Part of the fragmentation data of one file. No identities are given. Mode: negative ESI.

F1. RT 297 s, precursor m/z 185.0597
# m/z;I
141.0696;100
185.0595;9

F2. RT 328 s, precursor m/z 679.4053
# m/z;I
59.0056;25
59.0125;38
62.6925;23
67.8649;21
107.3627;23
215.5213;56
215.5470;100
304.2874;30

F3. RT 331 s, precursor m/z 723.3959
# m/z;I
57.0332;2
59.0125;100
71.0125;3
304.2793;3
